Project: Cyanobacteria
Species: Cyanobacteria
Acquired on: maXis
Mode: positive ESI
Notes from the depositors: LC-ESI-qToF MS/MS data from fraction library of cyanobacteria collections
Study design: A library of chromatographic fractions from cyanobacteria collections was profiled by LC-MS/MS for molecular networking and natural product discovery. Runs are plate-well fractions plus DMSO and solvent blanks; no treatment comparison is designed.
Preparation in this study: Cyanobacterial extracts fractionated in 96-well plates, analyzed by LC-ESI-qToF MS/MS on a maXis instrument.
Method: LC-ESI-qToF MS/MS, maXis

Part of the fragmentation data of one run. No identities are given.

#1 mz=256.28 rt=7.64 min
TALL [> 25 %]	256.26
MEDIUM [5–25 %]	80.68,102.09,119.09,139.73,143.15,178.99,183.05,184.97,212.21,215.20,235.05,254.00,256.14,256.23

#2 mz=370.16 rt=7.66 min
TALL [> 25 %]	338.12,370.14
MEDIUM [5–25 %]	268.11,277.17,278.21,310.12,339.12,340.12,370.24
SHORT [≤ 5 %]	59.93,73.57,77.14,82.81,127.11,139.84,176.06,191.19,219.19,220.93,221.94,310.18,311.13,313.62,323.22,332.16,357.34,357.50,368.25

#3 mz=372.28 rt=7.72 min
TALL [> 25 %]	310.12,338.12,370.14
MEDIUM [5–25 %]	295.10,311.13,339.12,372.15,372.26
SHORT [≤ 5 %]	110.93,132.05,173.13,177.07,202.06,203.07,220.94,221.08,229.11,267.11,268.11,277.09,292.11,309.11,312.13,339.89,340.12,342.10,370.20,370.24

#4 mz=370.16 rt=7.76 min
TALL [> 25 %]	370.14
MEDIUM [5–25 %]	310.12,338.12,339.12
SHORT [≤ 5 %]	109.01,176.60,190.07,200.80,204.68,235.10,242.87,254.10,268.11,282.13,289.67,294.09,295.10,311.13,313.20,326.16,328.23,341.24,342.12,345.18,352.36,367.23,367.33,368.23

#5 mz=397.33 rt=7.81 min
TALL [> 25 %]	397.31
MEDIUM [5–25 %]	120.09,121.12,137.10,157.10,161.06,163.83,174.56,189.17,190.13,192.14,195.08,208.94,209.08,209.13,211.15,226.17,241.15,254.20,271.21,273.15,303.23,339.27,369.25,381.33,386.14,394.26,395.26

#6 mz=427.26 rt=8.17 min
TALL [> 25 %]	425.29,427.25
MEDIUM [5–25 %]	124.09,171.65,181.12,226.95,234.92,242.14,243.79,248.25,264.42,269.01,288.92,290.94,301.14,315.12,325.30,346.38,365.12,382.94,385.18,385.23,386.19,398.29,405.16,425.23,425.57,427.29

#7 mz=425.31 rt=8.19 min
TALL [> 25 %]	425.29
MEDIUM [5–25 %]	288.92
SHORT [≤ 5 %]	115.04,119.52,134.11,183.65,212.24,225.15,240.98,256.77,263.92,282.48,293.13,294.17,294.22,303.67,315.11,333.89,340.98,343.12,349.27,350.15,369.25,371.16,378.86,397.27,423.28,425.36

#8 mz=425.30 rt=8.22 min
TALL [> 25 %]	425.29
MEDIUM [5–25 %]	288.92,331.22,332.00,350.27,425.22
SHORT [≤ 5 %]	122.06,137.10,137.26,158.96,163.15,220.94,226.95,237.12,299.19,302.65,349.27,352.57,354.97,369.30,376.46,383.25,385.20,393.25,406.36,411.22,423.28,423.78

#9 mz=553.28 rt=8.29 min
TALL [> 25 %]	553.26
MEDIUM [5–25 %]	124.09,160.97,187.09,194.93,226.95,255.17,301.21,311.47,320.49,330.91,342.87,349.25,418.88,449.15,467.27,474.47,507.37,512.25,513.74,514.30,518.32,519.34,519.51,533.29,551.34,551.61,553.34

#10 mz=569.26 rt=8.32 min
TALL [> 25 %]	569.23
MEDIUM [5–25 %]	226.95,233.04,358.28,363.93,389.00,457.33,566.27,567.30
SHORT [≤ 5 %]	136.05,147.05,158.98,193.12,227.95,263.13,281.10,362.93,420.37,431.23,432.96,451.90,466.23,507.16,527.30,531.35,534.36,559.70,569.33

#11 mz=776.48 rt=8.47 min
TALL [> 25 %]	399.21
MEDIUM [5–25 %]	156.14,157.14,164.70,196.96,226.95,231.16,302.14,316.93,379.25,381.19,385.25,400.21,401.21,402.21,419.30,424.89,436.91,439.87,491.16,515.76,630.35,701.74,706.99,713.08,719.54,772.20,776.45

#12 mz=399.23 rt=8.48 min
TALL [> 25 %]	399.21
MEDIUM [5–25 %]	397.31
SHORT [≤ 5 %]	88.34,99.90,123.12,157.10,159.12,178.70,191.03,194.94,199.07,214.91,226.95,234.06,250.65,263.93,300.14,307.12,324.24,325.25,333.22,361.29,364.36,365.36,373.14,381.34,393.95,399.32

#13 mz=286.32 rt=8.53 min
TALL [> 25 %]	286.31
MEDIUM [5–25 %]	284.29
SHORT [≤ 5 %]	64.23,142.01,147.07,148.96,165.12,174.06,174.89,175.99,191.18,220.94,229.72,239.18,245.57,250.46,254.14,260.66,264.74,265.91,268.30,284.35,286.27,286.44,286.48

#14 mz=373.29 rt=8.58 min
TALL [> 25 %]	373.27
MEDIUM [5–25 %]	104.99,155.11,335.17,371.17,371.26
SHORT [≤ 5 %]	156.14,216.88,227.49,241.92,277.14,302.17,327.25,329.20,350.48

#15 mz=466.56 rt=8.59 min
TALL [> 25 %]	466.53
MEDIUM [5–25 %]	95.08,112.95,115.96,141.97,142.93,155.02,158.06,171.98,189.09,195.06,202.96,311.17,315.20,321.20,326.21,351.28,353.27,364.23,430.26,447.28,461.63,462.20,464.11,464.27,466.28,466.32,466.83

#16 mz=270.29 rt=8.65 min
TALL [> 25 %]	270.28
MEDIUM [5–25 %]	57.64,107.09,111.75,117.07,132.98,135.06,137.13,139.14,140.11,155.32,155.46,159.09,169.09,171.03,202.98,204.99,223.20,224.66,226.96,230.26,232.93,241.67,246.87,252.75,258.93,270.18,270.22

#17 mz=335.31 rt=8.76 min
TALL [> 25 %]	335.29
MEDIUM [5–25 %]	173.13,275.28,281.81,333.24,333.28,335.26
SHORT [≤ 5 %]	45.86,177.33,202.36,220.80,220.94,247.05,256.73,257.24,258.96,282.18,282.89,294.23,297.20,311.69,317.63,321.26,333.20,333.33,335.14,335.22

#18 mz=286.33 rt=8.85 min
TALL [> 25 %]	284.30,286.31
MEDIUM [5–25 %]	268.30
SHORT [≤ 5 %]	56.20,77.26,90.49,99.60,113.14,114.09,126.98,148.12,148.56,161.13,161.67,164.39,175.06,179.44,185.12,190.04,203.14,220.93,229.88,239.54,246.16,248.24,252.29,284.21,286.16

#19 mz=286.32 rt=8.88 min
TALL [> 25 %]	284.29,286.31
MEDIUM [5–25 %]	66.70,80.26,100.93,123.11,129.66,130.12,138.96,146.12,175.03,215.02,222.77,248.25,251.18,271.25
SHORT [≤ 5 %]	73.44,102.09,173.00,220.94,224.24,256.58,268.30

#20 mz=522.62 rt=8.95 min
TALL [> 25 %]	522.60
MEDIUM [5–25 %]	143.09,221.11,239.14,270.32,288.93,317.19,359.85,372.26,381.36,408.77,416.22,418.32,457.18,459.20,468.36,489.34,492.33,498.51,503.32,512.28,519.30,519.34,520.36,520.48,520.59,522.35,522.90

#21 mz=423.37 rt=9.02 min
TALL [> 25 %]	423.34
MEDIUM [5–25 %]	288.92,323.34,407.36
SHORT [≤ 5 %]	76.24,79.08,141.92,153.13,154.17,158.96,217.19,236.43,243.18,252.88,272.24,283.26,284.84,313.21,356.92,357.14,375.14,380.87,401.17,402.24,402.52,411.83,421.23,423.71

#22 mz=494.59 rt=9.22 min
TALL [> 25 %]	494.56
MEDIUM [5–25 %]	103.17,109.10,123.08,158.97,226.95,231.15,234.11,249.93,271.90,287.83,288.92,331.26,359.36,362.92,382.28,385.19,385.23,410.12,423.71,458.34,461.74,487.47,492.56,494.50,494.65

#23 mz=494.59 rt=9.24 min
TALL [> 25 %]	494.56
MEDIUM [5–25 %]	158.96,158.98,216.92,220.93,221.09,226.95,242.29,250.11,288.92,289.92,290.94,296.19,381.30,385.23,406.97,450.11,463.78,465.03,471.79,485.25,492.55,494.35,494.79,494.97

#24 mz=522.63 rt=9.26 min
TALL [> 25 %]	522.59
MEDIUM [5–25 %]	184.88,195.10,211.61,214.15,226.95,249.08,261.13,301.09,328.13,338.71,379.18,387.24,398.67,479.26,479.99,489.81,519.35,520.65
SHORT [≤ 5 %]	177.11,238.91,320.87,429.15,439.68,452.87,486.88,498.52,519.31

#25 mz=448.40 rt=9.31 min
TALL [> 25 %]	306.24,448.38
MEDIUM [5–25 %]	139.15,150.12,166.08,178.12,192.14,193.15,208.13,220.16,234.18,235.19,243.95,248.20,276.23,277.24,278.25,293.23,294.24,307.24,309.23,320.25,332.26,335.29,430.37,431.37,432.38,446.35

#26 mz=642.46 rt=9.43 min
TALL [> 25 %]	642.42
MEDIUM [5–25 %]	86.17,127.07,158.96,182.85,213.66,282.93,309.27,381.30,393.34,401.13,441.83,470.24,470.94,483.84,557.82,595.21,606.38,612.88,632.92,639.41,639.65,639.94,640.29,640.44,640.54,640.59,640.95

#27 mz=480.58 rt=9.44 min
TALL [> 25 %]	480.54
MEDIUM [5–25 %]	151.08,154.10,159.07,180.34,214.25,221.07,226.25,226.94,258.82,279.90,301.20,357.66,364.88,367.73,367.88,379.16,385.24,461.35,477.35,478.04,480.29

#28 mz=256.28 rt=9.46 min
TALL [> 25 %]	256.26
MEDIUM [5–25 %]	163.24,166.16,221.08,248.28,256.30
SHORT [≤ 5 %]	56.85,60.68,94.82,114.06,157.08,186.19,194.79,212.35,215.14,233.04,233.17,235.45,250.03,254.26

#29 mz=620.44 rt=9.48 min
TALL [> 25 %]	620.41
MEDIUM [5–25 %]	71.37,145.01,149.07,158.97,177.11,226.95,243.16,248.06,262.11,269.12,331.18,385.27,400.96,521.23,569.32,580.26,609.42,617.34,617.43,617.87,617.94,618.37,618.44,618.93,620.06,620.33,620.56

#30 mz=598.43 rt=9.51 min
TALL [> 25 %]	598.40
MEDIUM [5–25 %]	119.17,158.97,185.13,189.05,216.93,226.95,312.34,334.91,385.36,450.99,465.35,466.88,528.33,532.38,555.08,584.49,587.91,595.37,595.91,596.39,596.43,596.60,596.91,598.77
